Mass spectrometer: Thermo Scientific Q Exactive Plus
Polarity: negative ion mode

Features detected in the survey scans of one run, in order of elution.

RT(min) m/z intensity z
9.51 501.1979 1.5e5 1
9.51 625.2799 1.2e5 1
9.51 581.8059 1.1e5 2
9.53 243.1239 2.9e5 1
9.53 604.2737 1.1e5 2
9.54 566.8000 1.1e5 2
9.55 587.2878 8.1e5 1
9.55 352.0862 6.3e5 1
9.55 744.3244 6.0e5 1
9.55 315.1274 1.6e5 2
9.55 712.3024 1.2e5 1
9.56 619.2604 4.9e5 1
9.56 339.1086 4.8e5 1
9.56 480.2966 3.3e5 1
9.56 761.3356 1.4e5 1
9.57 526.2481 3.0e5 1
9.58 1133.5611 3.5e5 1
9.58 589.2701 1.8e5 2
9.58 464.2766 1.6e5 1
9.58 489.2708 1.6e5 1
9.59 146.9660 5.6e5 -
9.59 559.2760 1.2e5 2
9.59 539.2499 1.1e5 1
9.60 514.2847 3.6e5 1
9.60 788.4307 1.1e5 1
9.61 331.0461 3.4e5 1
9.61 709.2925 1.6e5 1
9.62 389.1735 2.0e5 1
9.63 289.1559 7.2e5 1
9.63 335.1614 3.3e5 1
9.63 327.6520 2.2e5 2
9.64 364.0311 8.6e5 1
9.64 369.0227 3.5e5 1
9.64 386.0518 2.6e5 1
9.64 603.0780 2.6e5 1
9.64 386.0131 1.4e5 1
9.64 415.0283 1.2e5 1
9.65 146.9660 7.1e5 -
9.65 624.3387 4.4e5 1
9.65 693.3336 3.5e5 1
9.65 299.0198 1.1e5 -
9.66 574.2817 1.2e5 2
9.67 972.0251 4.8e5 1
9.67 542.2357 2.9e5 2
9.67 107.9457 2.4e5 -
9.67 108.0572 1.3e5 -
9.67 107.9436 1.1e5 -
9.67 1039.5138 1.1e5 1
9.68 775.3613 1.9e5 1
9.68 756.3517 1.5e5 1
9.69 538.2897 1.2e6 2
9.69 822.4190 6.2e5 1
9.69 987.5191 1.5e5 1
9.69 579.2496 1.3e5 -
9.70 146.9660 6.5e5 -
9.70 289.6177 2.8e5 2
9.71 663.2870 3.7e5 1
9.71 698.3078 1.1e5 2
9.71 578.2464 4.3e5 -
9.73 146.9660 6.2e5 -
9.73 363.1651 3.3e5 2
9.75 437.2016 2.1e5 2
9.76 788.4301 9.3e5 1
9.77 289.1558 9.4e5 1
9.77 335.1614 4.6e5 1
9.77 737.3600 2.6e5 1
9.77 574.2519 1.4e5 1
9.78 448.2817 1.2e5 1
9.79 149.0608 7.9e5 1
9.80 243.1239 1.4e5 1
9.80 626.3543 1.2e5 1
9.81 783.3881 1.2e6 1
9.81 753.3404 1.3e5 1
9.81 800.3791 1.1e5 1
9.81 486.2470 1.5e5 2
9.83 527.2977 1.4e5 1
9.83 532.2892 1.2e5 1
9.84 707.3131 2.9e5 1
9.84 525.2343 1.4e5 -
9.84 423.1485 1.2e5 1
9.85 413.2546 5.8e5 1
9.85 458.2761 2.5e5 1
9.87 413.2007 1.4e5 1
9.87 480.2969 1.3e5 1
9.88 574.2816 3.2e5 2
9.88 550.2461 2.7e5 1
9.88 957.5444 2.4e5 1
9.88 781.4093 2.2e5 1
9.89 670.2950 1.0e6 2
9.89 442.1908 2.9e5 1
9.91 280.6123 1.5e5 2
9.92 827.4160 1.0e6 1
9.92 743.3239 4.3e5 2
9.92 445.1903 1.4e5 1
9.92 797.3683 1.1e5 1
9.93 280.1160 6.3e5 -
9.93 450.2974 1.5e5 1
9.93 392.2114 1.4e5 1
9.93 759.3667 1.4e5 1
9.93 339.1087 1.3e5 1
